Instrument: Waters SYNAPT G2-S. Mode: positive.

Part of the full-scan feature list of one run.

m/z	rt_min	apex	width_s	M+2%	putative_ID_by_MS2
694.443	11.15	2.6e3	32	-
730.283	11.15	2.6e3	37	-
646.413	11.15	2.3e3	44	-
711.939	11.15	2.3e3	44	-
670.253	11.15	2.2e3	37	-
685.438	11.21	4.1e3	25	-
668.424	11.21	2.6e3	51	-
785.497	11.21	2.4e3	46	-
811.309	11.21	2.4e3	17	-
731.469	11.29	4.6e3	46	-
735.265	11.29	2.5e3	29	-
832.520	11.29	2.2e3	41	-
788.284	11.29	2.2e3	29	-
724.466	11.35	3.0e3	50	-
793.503	11.35	2.5e3	57	-
733.456	11.35	2.1e3	25	-
671.424	11.43	2.5e3	37	-
700.447	11.57	2.2e3	37	-
650.408	11.63	2.4e3	29	-
829.525	11.69	1.1e4	24	-
686.440	11.69	4.8e3	32	-
746.475	11.77	2.4e3	57	-
103.956	13.26	1.7e4	22	-
124.087	13.26	1.5e4	45	-
144.982	13.26	9.9e3	22	-
105.954	13.26	8.5e3	22	-
146.980	13.26	5.2e3	26	-
359.240	13.34	4.9e3	17	-
217.104	13.34	3.2e3	164	-
769.471	13.34	2.7e3	34	-
173.078	13.34	2.3e3	139	-
828.547	13.40	2.0e4	29	-	C46H80NO8P [M+Na]+
806.565	13.40	1.4e4	26	24
782.565	13.40	6.2e3	29	-
760.587	13.40	4.4e3	29	-
778.531	13.40	4.0e3	29	-
794.503	13.40	3.7e3	14	-
230.140	13.40	3.5e3	17	-
740.455	13.40	3.5e3	17	-
721.449	13.40	3.3e3	25	-
755.473	13.40	3.0e3	22	-
758.570	13.40	2.9e3	16	-
741.453	13.40	2.9e3	29	-
745.470	13.40	2.8e3	17	-
810.593	13.40	2.6e3	17	-
756.546	13.40	2.5e3	24	-
692.425	13.40	2.1e3	22	-
122.964	13.54	1.4e4	12	-
137.964	13.54	4.9e3	16	-
113.964	13.60	6.5e4	35	-
141.959	13.60	1.2e4	29	-
111.968	13.68	3.5e3	32	-
241.883	13.74	8.6e3	20	15
213.889	13.74	5.7e3	20	-
184.885	13.74	3.3e3	20	-
156.890	13.74	2.4e3	20	-
131.930	13.82	4.4e3	25	-
137.988	13.96	2.6e4	51	-
262.857	14.01	2.8e3	48	-
142.966	14.01	2.6e3	68	-
